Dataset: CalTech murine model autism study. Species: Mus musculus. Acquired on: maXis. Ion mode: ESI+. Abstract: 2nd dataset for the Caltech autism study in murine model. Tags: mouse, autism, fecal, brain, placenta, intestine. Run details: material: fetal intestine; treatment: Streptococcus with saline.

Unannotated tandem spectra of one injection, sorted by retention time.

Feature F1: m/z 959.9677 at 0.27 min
112.8952 | 124
201.9323 | 184
203.0513 | 109
236.9891 | 101
259.9902 | 90
296.0682 | 330
318.9960 | 94
350.9436 | 101
450.9189 | 101
459.7789 | 86
532.9370 | 113
558.6722 | 86
708.8143 | 83
732.0387 | 116
734.9112 | 109
746.8143 | 101
755.2342 | 105
775.9309 | 83
787.2849 | 176
811.4832 | 83
826.2862 | 105
838.5928 | 86
853.2672 | 83
861.6892 | 90
864.2567 | 101
869.0753 | 94
919.6655 | 86
959.9724 | 999

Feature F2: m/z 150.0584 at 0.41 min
104.0544 | 309
108.9784 | 91
110.9718 | 62
128.0183 | 97
128.9983 | 84
132.1025 | 59
133.0060 | 47
133.0322 | 244
134.0350 | 69
150.0562 | 999

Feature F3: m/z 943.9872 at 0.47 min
159.0282 | 51
160.0266 | 61
168.0617 | 85
488.9216 | 51
499.9716 | 45
529.7272 | 32
558.4171 | 56
596.1737 | 77
596.8712 | 61
609.8751 | 45
609.9486 | 37
618.8772 | 48
659.9069 | 45
660.6276 | 32
664.7955 | 51
667.4814 | 59
673.8005 | 40
715.9026 | 67
742.7011 | 61
778.9451 | 104
779.3307 | 64
786.1708 | 56
840.6821 | 37
873.6860 | 45
874.2667 | 48
904.6310 | 59
912.6290 | 56
943.9992 | 999

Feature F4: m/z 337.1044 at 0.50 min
97.0286 | 424
112.0513 | 999
122.0893 | 373
182.9467 | 305
198.9595 | 440
227.0378 | 525
242.9679 | 390
244.9520 | 203
251.0287 | 457
253.8292 | 457
258.9919 | 220
261.0135 | 322
279.9082 | 373
292.0123 | 356
314.1718 | 288
315.1463 | 339
335.1695 | 271

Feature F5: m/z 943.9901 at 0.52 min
166.0629 | 69
308.0540 | 135
348.8752 | 69
499.9738 | 54
502.8083 | 84
507.4980 | 72
507.9148 | 84
571.5792 | 93
585.0983 | 57
585.8811 | 57
600.9736 | 78
605.4125 | 57
641.0198 | 75
643.0789 | 66
664.5887 | 96
668.7974 | 63
692.3082 | 93
717.3273 | 93
760.8445 | 84
762.2734 | 93
771.7538 | 60
772.9220 | 72
806.2896 | 120
809.8779 | 60
815.0151 | 66
822.7159 | 72
825.7104 | 54
943.9904 | 999

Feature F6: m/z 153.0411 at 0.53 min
101.0095 | 125
106.9889 | 93
110.0343 | 58
122.0330 | 96
124.0119 | 67
130.9949 | 71
153.0419 | 999

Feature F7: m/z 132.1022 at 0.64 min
84.9590 | 83
86.0968 | 606
98.9993 | 63
112.0254 | 87
115.9347 | 118
122.0218 | 63
132.1047 | 999

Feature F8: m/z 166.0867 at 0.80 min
84.9573 | 114
102.9425 | 27
102.9686 | 28
103.0321 | 30
120.0814 | 999
121.0849 | 44
131.0102 | 33
131.0507 | 24
137.9540 | 26
138.9928 | 26
143.9996 | 42
146.9392 | 36
147.9613 | 26
162.0118 | 35
166.0880 | 831

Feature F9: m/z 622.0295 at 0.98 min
204.9733 | 51
229.9422 | 28
245.9386 | 42
246.9243 | 52
246.9958 | 28
266.9410 | 27
274.9466 | 29
287.9478 | 47
291.9424 | 28
331.9400 | 30
347.9550 | 32
368.9325 | 26
391.1992 | 28
393.9841 | 26
413.9820 | 39
414.9797 | 28
415.9711 | 38
428.9814 | 32
431.4102 | 31
432.4297 | 26
456.0004 | 37
476.0022 | 35
494.9034 | 39
540.0070 | 115
546.5441 | 43
557.9646 | 59
558.0215 | 35
622.0302 | 999

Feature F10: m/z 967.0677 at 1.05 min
137.0482 | 52
159.0282 | 105
239.9663 | 66
272.9408 | 64
306.0836 | 102
337.9538 | 66
422.0091 | 48
545.9544 | 50
601.9356 | 60
644.9603 | 44
647.9601 | 72
658.9678 | 48
670.9164 | 56
677.9036 | 44
677.9791 | 46
745.8138 | 42
757.9531 | 48
789.9010 | 54
789.9838 | 88
790.9841 | 72
791.9789 | 44
794.3753 | 44
856.9635 | 50
872.2983 | 48
921.8903 | 54
922.0104 | 999
923.0164 | 219
924.0164 | 111

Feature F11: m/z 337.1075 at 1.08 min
115.0313 | 72
218.9360 | 79
244.9472 | 75
283.7464 | 79
289.0553 | 86
300.9681 | 75
310.0165 | 79
310.9343 | 79
310.9632 | 65
335.1707 | 57
335.2291 | 57
337.1069 | 999

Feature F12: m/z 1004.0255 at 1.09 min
83.0202 | 93
291.0775 | 71
415.4118 | 106
487.8694 | 74
540.1418 | 103
592.0279 | 39
604.7760 | 52
626.7995 | 71
751.7563 | 113
754.9082 | 64
759.8610 | 45
903.0355 | 64
907.7970 | 52
928.9570 | 74
943.9315 | 319
943.9870 | 999
944.9843 | 242
945.9830 | 110
960.7972 | 45

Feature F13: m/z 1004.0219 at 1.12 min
143.0335 | 169
341.9767 | 95
527.9369 | 144
555.8372 | 90
662.7722 | 144
671.7476 | 123
696.6204 | 95
738.2130 | 140
744.7089 | 66
744.7784 | 90
789.9825 | 66
810.7349 | 66
855.2950 | 78
893.8292 | 78
921.9997 | 78
922.0396 | 123
943.8250 | 45
943.8840 | 70
943.9907 | 999
944.7883 | 49
944.9929 | 312
946.0055 | 127

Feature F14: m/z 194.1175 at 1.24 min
87.0052 | 75
100.9885 | 56
135.0467 | 183
136.9073 | 63
148.9773 | 93
154.9614 | 75
164.9454 | 48
164.9780 | 112
172.9836 | 67
194.1190 | 999

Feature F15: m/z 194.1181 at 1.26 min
95.0808 | 64
135.0442 | 349
135.9359 | 48
141.9709 | 51
151.9474 | 35
156.9699 | 72
157.0140 | 83
164.9348 | 62
164.9850 | 210
171.0337 | 51
183.0114 | 78
194.1154 | 999

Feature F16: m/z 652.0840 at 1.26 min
135.0294 | 79
152.0561 | 999
153.0643 | 143
171.9906 | 45
176.9967 | 81
191.0618 | 41
258.0406 | 56
262.9560 | 41
264.9123 | 41
288.9963 | 62
289.0202 | 81
290.0279 | 47
330.0828 | 75
376.0264 | 41
383.9796 | 47
389.4633 | 55
448.0142 | 64
460.9599 | 40
490.5789 | 56
501.0374 | 87
528.9526 | 47
563.4463 | 41
566.0034 | 55
581.1536 | 45
582.0028 | 45
630.9926 | 47
646.5439 | 45
652.0767 | 230

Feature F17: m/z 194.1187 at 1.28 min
123.0219 | 71
134.8467 | 178
135.0169 | 99
135.0433 | 371
149.9894 | 91
156.0408 | 91
159.0330 | 87
164.9862 | 138
194.1213 | 999

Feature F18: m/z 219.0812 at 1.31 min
90.0499 | 47
99.0242 | 42
116.0119 | 34
116.0525 | 230
116.0697 | 90
117.0562 | 52
128.9978 | 47
159.8872 | 33
190.9729 | 75
192.0076 | 44
201.1656 | 36
201.9677 | 57
202.0547 | 145
202.0957 | 36
203.0591 | 33
211.0119 | 28
219.0791 | 999

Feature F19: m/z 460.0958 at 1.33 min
97.0242 | 46
100.1151 | 46
112.0510 | 225
113.0484 | 50
115.1181 | 74
135.0319 | 76
136.0625 | 684
152.0155 | 64
152.0561 | 999
213.0055 | 54
216.9828 | 60
247.0219 | 50
251.0960 | 46
274.0558 | 40
302.8600 | 48
307.0345 | 40
321.9972 | 46
330.0655 | 56
344.8819 | 48
346.0482 | 48
348.0709 | 133
368.0393 | 74
372.0143 | 46
416.1067 | 58
433.3967 | 64
444.0937 | 56
458.0888 | 52
460.0917 | 84

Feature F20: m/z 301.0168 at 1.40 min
87.0457 | 29
115.0426 | 39
115.0864 | 35
128.9804 | 24
130.9997 | 24
134.0689 | 29
144.0669 | 29
146.0689 | 28
160.9542 | 33
169.0620 | 55
170.0700 | 28
185.0822 | 221
186.0912 | 370
200.1179 | 27
204.0343 | 66
209.1924 | 38
219.0445 | 111
220.0462 | 26
221.0255 | 59
221.0591 | 999
222.0595 | 160
223.0558 | 186
224.0527 | 51
234.0667 | 27
238.1161 | 26
257.2239 | 27
285.1054 | 37
301.0174 | 185

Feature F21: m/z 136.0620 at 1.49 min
119.0369 | 131
136.0632 | 999

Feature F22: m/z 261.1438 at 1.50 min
86.0956 | 102
102.0552 | 102
130.0356 | 99
131.0023 | 71
132.1038 | 466
133.1035 | 184
147.0027 | 61
152.1079 | 71
155.9936 | 54
164.9081 | 88
168.9729 | 102
169.0826 | 75
191.0209 | 68
198.1116 | 99
209.0237 | 41
214.0085 | 48
217.1039 | 65
224.0547 | 65
236.0991 | 95
237.9601 | 88
245.1136 | 58
245.2251 | 68
256.9633 | 44
261.1406 | 999

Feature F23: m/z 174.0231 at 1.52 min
84.9581 | 151
132.0025 | 91
133.9280 | 99
146.9975 | 234
149.9362 | 212
150.0120 | 380
174.0207 | 999

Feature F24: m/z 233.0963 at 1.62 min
106.0275 | 28
113.0421 | 102
116.0144 | 34
130.0358 | 30
130.0688 | 139
131.0499 | 19
131.0729 | 20
141.1342 | 29
144.0066 | 21
149.9417 | 17
160.0042 | 22
164.0187 | 18
177.0104 | 28
178.0654 | 35
182.9549 | 23
188.9729 | 29
189.9791 | 23
190.9957 | 29
204.9982 | 20
209.9886 | 22
211.9321 | 17
215.1539 | 25
216.0704 | 215
217.0723 | 34
219.0753 | 19
228.9719 | 20
229.9793 | 27
233.0968 | 999

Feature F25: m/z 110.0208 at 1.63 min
78.0034 | 78
84.9597 | 49
86.0031 | 75
87.0042 | 999
90.9460 | 45
95.0851 | 59
96.0091 | 410
99.0136 | 172
110.0196 | 137

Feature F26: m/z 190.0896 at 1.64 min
84.9572 | 52
101.0404 | 61
115.9607 | 97
133.0535 | 132
149.0105 | 77
167.9758 | 122
173.0643 | 602
174.0683 | 61
190.0912 | 999

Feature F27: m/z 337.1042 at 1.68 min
105.0703 | 79
121.0259 | 57
150.9615 | 83
182.9402 | 45
184.9496 | 68
188.9798 | 79
215.0405 | 79
216.9800 | 83
236.9681 | 117
238.1610 | 94
242.1779 | 60
249.9560 | 83
255.0340 | 90
266.9951 | 60
270.9424 | 75
291.1038 | 177
310.0959 | 64
313.2111 | 72
316.0438 | 75
318.1462 | 79
323.9931 | 87
326.2310 | 121
337.1023 | 999

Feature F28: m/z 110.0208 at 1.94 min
87.0015 | 999
96.0083 | 812
99.0125 | 243
107.0253 | 243

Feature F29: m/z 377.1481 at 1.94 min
99.0490 | 70
112.0748 | 54
129.1004 | 54
148.0898 | 73
149.0442 | 60
150.0383 | 62
158.1104 | 89
172.0882 | 184
190.0983 | 57
197.0858 | 62
200.0836 | 68
216.0856 | 62
226.8767 | 54
234.9301 | 68
243.0890 | 339
244.0696 | 70
244.9091 | 57
247.9920 | 84
261.0088 | 106
277.0215 | 60
278.9447 | 46
291.0192 | 60
311.9275 | 46
321.9689 | 81
331.9445 | 87
337.1583 | 57
343.1092 | 54
377.1488 | 999

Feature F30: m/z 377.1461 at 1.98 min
133.9700 | 65
139.0011 | 78
173.0901 | 52
198.0952 | 61
200.0880 | 81
211.1584 | 65
216.0782 | 262
219.9691 | 58
237.9781 | 91
239.8877 | 71
243.0936 | 585
247.8974 | 52
323.9883 | 65
332.1476 | 61
338.1101 | 65
339.2433 | 94
342.1387 | 65
351.8466 | 61
359.0538 | 58
377.1477 | 999

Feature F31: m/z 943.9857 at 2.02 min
334.0753 | 88
355.3382 | 161
368.8730 | 83
371.1530 | 107
391.9662 | 102
397.1073 | 68
432.2045 | 83
480.1597 | 78
485.4095 | 132
496.9034 | 141
601.8882 | 112
640.3144 | 107
650.3660 | 171
651.4713 | 107
655.9505 | 83
666.7510 | 93
674.2356 | 180
680.9270 | 171
681.9645 | 112
684.7039 | 63
687.8823 | 93
694.9579 | 156
700.7114 | 78
822.9937 | 83
839.5211 | 78
870.4508 | 88
941.1453 | 73
943.9885 | 999

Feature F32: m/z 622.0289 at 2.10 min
126.0212 | 26
136.0646 | 25
165.9408 | 25
211.1467 | 21
228.9750 | 22
243.9404 | 24
247.9277 | 26
290.9332 | 31
316.9429 | 36
326.1710 | 22
331.9482 | 53
336.9492 | 23
351.9587 | 44
375.2442 | 30
391.9698 | 25
393.9657 | 53
399.1247 | 32
431.1632 | 23
475.9984 | 31
478.0041 | 28
540.0045 | 119
547.9495 | 34
561.7026 | 30
603.3414 | 30
612.4911 | 22
615.3391 | 24
618.5492 | 23
622.0324 | 999

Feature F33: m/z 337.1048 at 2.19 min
128.9838 | 86
179.0235 | 109
190.8747 | 61
226.9930 | 109
229.9562 | 96
234.1029 | 141
237.0917 | 70
255.0990 | 96
268.0574 | 45
276.0567 | 83
277.1440 | 96
278.0605 | 83
282.0973 | 99
288.9164 | 58
313.2092 | 106
335.1180 | 67
335.1838 | 58
337.1060 | 999

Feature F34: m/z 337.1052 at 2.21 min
130.9840 | 80
179.0614 | 141
182.0553 | 84
185.9902 | 84
225.9658 | 124
239.9692 | 94
267.0632 | 77
269.8298 | 57
273.8748 | 54
283.0098 | 104
296.0003 | 101
303.1011 | 74
318.8899 | 87
329.1178 | 70
335.1906 | 54
337.1080 | 999

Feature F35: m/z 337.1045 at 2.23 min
86.0979 | 123
148.0937 | 102
166.1133 | 81
169.9664 | 72
191.0254 | 94
214.8888 | 145
226.0851 | 106
236.1091 | 85
245.0268 | 89
246.9980 | 115
257.9882 | 132
260.0380 | 140
313.2132 | 51
316.6927 | 179
327.9489 | 111
335.1064 | 60
335.1653 | 85
335.2198 | 98
337.1058 | 999

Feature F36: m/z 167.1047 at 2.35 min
84.9586 | 168
115.0075 | 74
120.9810 | 40
125.9891 | 239
127.8627 | 40
130.9933 | 68
137.0615 | 136
143.9976 | 341
162.0079 | 323
167.1036 | 999

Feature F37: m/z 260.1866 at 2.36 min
85.0285 | 438
144.1024 | 109
153.0853 | 67
158.9327 | 134
166.9776 | 106
179.9221 | 56
189.0464 | 60
206.0039 | 53
214.9963 | 88
223.0547 | 212
237.9279 | 67
255.0150 | 64
260.1872 | 999

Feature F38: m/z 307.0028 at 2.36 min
129.1649 | 60
132.0796 | 68
195.0247 | 72
204.9505 | 60
209.9776 | 84
232.0195 | 103
243.0437 | 123
245.0065 | 80
277.0837 | 96
283.0144 | 44
289.0222 | 84
304.9352 | 72
305.1335 | 56
305.2218 | 135
305.2536 | 68
307.0051 | 999

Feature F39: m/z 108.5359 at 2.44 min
86.0074 | 555
87.0061 | 824
96.0115 | 999
105.0156 | 444

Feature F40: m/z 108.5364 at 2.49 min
85.0688 | 218
87.0035 | 602
96.0075 | 999
96.1025 | 230
98.8600 | 230
99.0027 | 179
99.9458 | 410

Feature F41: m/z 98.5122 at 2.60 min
86.0066 | 252
87.0035 | 333
96.0089 | 999

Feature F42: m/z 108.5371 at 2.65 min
87.0030 | 757
96.0118 | 999
97.0073 | 454
99.0117 | 908

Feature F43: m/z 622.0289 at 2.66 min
84.0443 | 28
132.0986 | 22
185.0562 | 22
222.0675 | 36
227.9214 | 28
245.9408 | 46
246.9210 | 37
248.9113 | 32
274.9336 | 34
289.9489 | 27
299.8796 | 31
309.9535 | 34
311.9473 | 24
321.1295 | 178
322.1358 | 53
331.9544 | 49
364.9455 | 29
374.9504 | 26
393.9708 | 97
413.9815 | 44
455.9893 | 29
493.5811 | 31
505.3634 | 24
540.0072 | 46
540.9147 | 24
541.0163 | 29
558.0158 | 49
622.0293 | 999

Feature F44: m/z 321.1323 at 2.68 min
158.0166 | 81
172.9871 | 117
177.0149 | 135
187.9528 | 166
195.0275 | 63
203.0447 | 117
210.9257 | 85
215.0584 | 135
227.9490 | 95
228.0789 | 72
235.0261 | 90
240.0110 | 126
241.9986 | 162
243.0545 | 158
251.1265 | 117
266.9532 | 81
267.9700 | 130
278.0120 | 81
281.9441 | 90
284.9132 | 54
299.0610 | 153
301.1064 | 77
302.1262 | 67
304.1291 | 108
316.8317 | 50
319.2138 | 81
321.1325 | 999

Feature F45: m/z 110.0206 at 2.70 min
87.0029 | 999
94.9939 | 302
96.0112 | 708
98.0094 | 437
99.0126 | 229
106.0163 | 239

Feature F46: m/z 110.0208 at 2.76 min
87.0051 | 999
96.0097 | 761
96.9663 | 112
99.0110 | 225
105.0433 | 119

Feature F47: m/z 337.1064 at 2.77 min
180.9093 | 73
186.9200 | 51
191.8855 | 70
192.7858 | 70
200.9805 | 77
224.9642 | 66
244.9034 | 77
244.9952 | 66
245.0658 | 66
257.9649 | 88
268.8573 | 99
271.0969 | 48
273.2148 | 77
276.2202 | 125
281.9073 | 99
284.1106 | 44
289.0096 | 70
291.1519 | 73
297.0528 | 107
313.2222 | 70
326.9715 | 176
337.1029 | 999

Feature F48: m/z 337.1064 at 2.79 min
92.9742 | 51
177.0046 | 71
190.9331 | 41
211.1279 | 84
228.9535 | 74
235.9974 | 59
239.0415 | 51
239.3012 | 66
246.9918 | 66
261.9310 | 46
263.2754 | 56
267.9796 | 61
282.0321 | 64
291.8815 | 48
293.1055 | 48
294.0065 | 54
301.9276 | 79
303.0016 | 84
330.9345 | 31
334.1005 | 48
334.4027 | 38
335.1216 | 61
335.2147 | 69
335.2668 | 38
337.1060 | 999

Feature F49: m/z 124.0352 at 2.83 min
80.0510 | 999
84.9593 | 240
113.9612 | 400

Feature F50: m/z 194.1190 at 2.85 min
83.0858 | 105
102.9723 | 75
113.0239 | 120
135.0438 | 383
141.0237 | 90
164.0756 | 94
166.1647 | 90
169.9716 | 90
170.9411 | 113
178.9807 | 94
185.0224 | 101
186.9924 | 83
194.1210 | 999

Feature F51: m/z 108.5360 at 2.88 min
86.9847 | 37
87.0034 | 60
89.5073 | 155
96.0113 | 292
97.5132 | 175
98.5119 | 999
